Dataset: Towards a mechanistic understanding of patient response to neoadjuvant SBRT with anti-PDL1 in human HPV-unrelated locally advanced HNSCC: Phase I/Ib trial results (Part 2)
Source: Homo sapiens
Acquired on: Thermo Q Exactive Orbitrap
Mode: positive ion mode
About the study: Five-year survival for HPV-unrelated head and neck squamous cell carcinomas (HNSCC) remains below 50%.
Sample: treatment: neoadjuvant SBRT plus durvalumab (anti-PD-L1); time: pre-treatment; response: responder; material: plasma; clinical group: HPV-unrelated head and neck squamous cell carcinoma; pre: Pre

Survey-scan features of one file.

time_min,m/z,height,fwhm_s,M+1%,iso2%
1.73,170.117,4.1e5,2,-,-
1.73,300.201,2.1e7,2,13,2
1.73,283.175,9.7e6,2,13,-
1.73,608.312,6.4e5,2,32,-
1.73,261.144,5.4e5,1,-,-
1.73,564.286,4.4e5,1,-,-
1.74,344.228,4.1e7,2,15,2
1.74,152.071,4.0e6,2,7,-
1.74,314.180,1.2e6,1,-,-
1.74,328.232,6.0e5,1,-,-
1.74,305.157,5.4e5,2,-,-
1.74,182.096,4.4e5,2,15,-
1.74,372.259,4.1e5,1,-,-
1.74,388.253,2.3e7,2,17,3
1.74,327.201,5.3e6,1,16,-
1.74,247.144,3.4e6,1,16,-
1.74,338.149,1.9e6,1,-,-
1.74,358.207,1.1e6,1,16,-
1.74,327.264,8.9e5,2,-,-
1.74,246.170,6.6e5,1,-,-
1.75,432.280,9.2e6,1,19,-
1.75,371.227,1.5e6,2,19,-
1.75,207.149,4.4e5,1,-,-
1.75,402.233,4.1e5,1,-,-
1.76,80.049,4.6e6,9,5,-
1.76,476.306,4.0e6,1,22,-
1.76,79.042,5.5e5,12,-,-
1.76,415.253,4.2e5,2,-,-
1.76,84.081,5.1e7,7,6,-
1.76,82.065,2.2e6,7,-,-
1.76,235.180,1.7e6,1,-,-
1.76,520.332,1.3e6,1,27,-
1.76,201.160,9.9e5,2,-,-
1.76,737.730,6.5e5,1,-,-
1.76,737.619,5.0e5,1,-,-
1.77,265.118,2.8e6,1,15,-
1.77,663.958,4.2e5,1,-,-
1.77,114.091,5.3e5,6,-,-
1.78,294.160,1.6e6,1,18,-
1.78,188.128,1.4e6,2,-,-
1.78,170.117,2.8e6,2,9,-
1.78,142.123,9.1e5,2,-,-
1.78,308.175,6.4e5,2,-,-
1.78,210.110,5.0e5,2,-,-
1.79,218.211,1.1e6,2,12,-
1.79,372.158,7.0e5,2,-,-
1.82,240.180,1.1e6,1,-,-
1.82,135.084,1.1e6,4,7,-
1.82,288.216,6.9e5,2,-,-
1.82,172.133,4.9e6,2,9,-
1.82,194.115,7.8e5,2,-,-
1.82,155.107,5.8e5,2,-,-
1.83,111.020,1.2e7,13,6,-
1.83,111.519,9.7e6,14,-,-
1.83,139.988,5.0e6,17,-,-
1.83,112.018,4.8e6,11,-,-
1.83,157.988,3.5e6,11,4,1
1.83,156.991,3.3e6,11,5,4
1.83,110.020,2.8e6,9,-,-
1.83,199.015,2.3e6,9,6,-
1.83,154.990,1.9e6,13,-,-
1.83,118.086,1.4e6,6,-,-
1.83,167.998,8.0e5,18,-,-
1.83,223.988,7.7e5,6,-,-
1.83,90.507,7.5e5,9,-,-
1.83,84.057,7.5e5,4,-,-
1.83,91.006,6.9e5,9,-,-
1.83,226.012,6.6e5,6,-,-
1.83,198.017,5.0e5,6,-,-
1.84,246.242,1.5e6,2,13,-
1.85,213.196,1.6e6,2,12,-
1.85,137.133,4.5e5,2,12,-
1.85,131.533,3.1e6,8,-,-
1.85,181.014,2.1e6,6,6,34
1.85,158.986,1.4e6,10,-,-
1.85,216.981,1.2e6,5,-,-
1.85,524.370,1.0e6,7,28,-
1.85,314.232,8.8e5,2,16,-
1.85,215.983,8.4e5,5,-,-
1.85,113.017,6.8e5,11,-,-
1.85,585.270,6.7e5,2,34,-
1.85,227.010,5.7e5,5,-,-
1.85,520.339,5.3e5,5,-,-
1.85,217.979,4.9e5,5,-,-
1.85,207.017,4.0e5,8,-,-
1.86,132.531,1.0e6,8,-,-
1.86,109.522,5.8e5,6,-,-
1.87,316.248,1.4e6,2,20,-
1.88,114.073,7.8e5,7,7,-
1.88,91.006,5.1e5,2,-,-
1.89,496.339,5.9e7,4,-,-
1.89,518.321,1.7e6,4,-,-
1.89,297.645,1.2e6,4,-,-
1.89,317.659,7.9e5,4,42,-
1.89,101.071,4.4e5,11,-,-
1.90,497.342,1.5e7,4,18,2
1.90,274.273,5.3e6,1,17,1
1.90,241.227,1.9e6,2,15,-
1.90,297.146,7.8e5,4,-,-
1.90,342.263,4.6e5,2,25,-
1.90,519.324,4.3e5,4,-,-
1.91,83.060,1.1e8,11,5,-
1.91,84.057,8.4e5,4,-,-
1.91,290.268,4.1e5,2,-,-
1.92,103.955,7.8e6,6,-,-
1.92,105.953,3.2e6,5,2,-
1.92,145.979,1.3e6,5,-,-
1.92,97.076,1.0e6,9,6,-
1.92,147.977,6.9e5,5,-,-
1.92,183.078,4.0e5,2,-,-
1.94,230.248,8.5e5,2,-,-
1.95,144.982,2.1e8,6,4,45
1.95,522.355,1.0e7,3,29,-
1.95,786.600,7.2e5,5,52,13
1.95,239.117,5.5e5,2,20,-
1.96,758.569,3.7e6,5,45,14
1.96,703.574,2.2e6,5,41,12
1.96,784.584,8.1e5,5,48,-
1.96,701.558,6.6e5,5,33,-
1.96,782.569,6.4e5,5,45,-
1.96,269.258,6.2e5,1,10,-
2.00,304.299,4.5e5,1,20,-
2.14,415.211,4.1e5,2,30,-
2.49,338.341,4.1e5,3,23,4
2.77,758.569,4.9e5,26,-,-
2.86,256.263,7.6e5,2,15,1
2.90,282.279,4.4e6,3,20,2
3.38,284.294,5.6e5,3,18,2
3.74,144.982,1.8e7,2,4,46
3.74,105.042,1.4e6,3,4,-
3.74,102.128,6.2e5,2,6,-
3.74,103.955,6.1e5,2,2,44
3.74,80.948,4.8e5,3,-,-
3.74,74.096,4.5e5,3,4,-
3.74,124.087,4.2e5,28,7,-
3.74,90.977,4.1e5,2,1,-
3.78,90.507,1.4e6,1,-,-
3.79,151.035,4.1e5,3,14,21
3.79,102.034,9.9e6,3,-,-
3.79,114.017,9.3e6,4,-,-
3.79,109.522,6.9e6,18,-,-
3.79,205.017,6.5e6,4,7,-
3.79,223.988,5.7e6,9,4,2
3.79,115.016,4.8e6,4,-,-
3.79,94.045,4.1e6,2,-,-
3.79,116.015,3.4e6,4,-,-
3.79,496.339,2.9e6,3,29,-
3.79,163.990,2.2e6,4,4,-
3.79,122.547,2.0e6,3,-,-
3.79,758.569,2.0e6,3,43,-
3.79,213.011,1.9e6,4,-,-
3.79,524.370,1.9e6,3,26,-
3.79,171.985,1.6e6,4,-,-
3.79,167.013,1.5e6,4,-,-
3.79,139.018,1.4e6,6,-,-
3.79,520.339,1.4e6,3,32,-
3.79,81.520,1.2e6,2,-,-
3.79,703.574,1.1e6,4,38,11
3.79,180.950,1.1e6,10,-,-
3.79,215.008,9.5e5,5,14,70
3.79,123.040,8.7e5,5,9,16
3.79,136.062,8.5e5,5,-,-
3.79,111.039,8.5e5,3,-,-
3.79,173.982,8.2e5,4,-,-
3.79,90.526,8.1e5,3,-,-
3.79,102.535,8.0e5,3,-,-
3.79,221.977,7.9e5,4,-,-
3.79,296.146,6.9e5,4,32,-
3.79,784.585,6.7e5,4,48,-
3.79,175.980,6.7e5,4,-,-
3.79,287.633,6.2e5,3,24,-
3.79,114.519,6.1e5,3,-,-
3.79,101.071,5.8e5,14,-,-
3.79,164.067,5.0e5,3,-,-
3.79,310.162,4.8e5,4,-,-
3.79,782.569,4.4e5,4,65,-
3.79,115.516,4.2e5,3,-,-
3.79,117.028,4.2e5,2,-,-
3.79,203.022,4.1e5,4,-,-
3.79,224.988,4.1e5,9,22,-
3.79,94.545,4.1e5,3,-,-
3.80,98.961,5.9e5,2,-,-
3.81,102.509,3.2e6,5,-,-
3.81,130.522,2.7e6,6,-,-
3.81,93.504,2.0e6,4,-,-
3.81,103.508,1.8e6,4,-,-
3.81,108.023,1.3e6,10,-,-
3.81,104.507,1.1e6,5,-,-
3.81,94.502,1.1e6,5,-,-
3.81,140.951,1.0e6,19,-,-
3.81,522.355,8.8e5,4,23,-
3.81,133.033,6.7e5,7,-,-
3.81,68.993,6.3e5,3,-,-
3.81,406.748,5.7e5,4,-,-
3.81,119.014,5.7e5,11,-,-
3.81,89.008,5.5e5,4,-,-
3.81,95.502,5.4e5,6,-,-
3.81,400.764,5.0e5,4,-,-
3.81,120.026,4.9e5,2,-,-
3.82,131.533,2.2e7,10,-,-
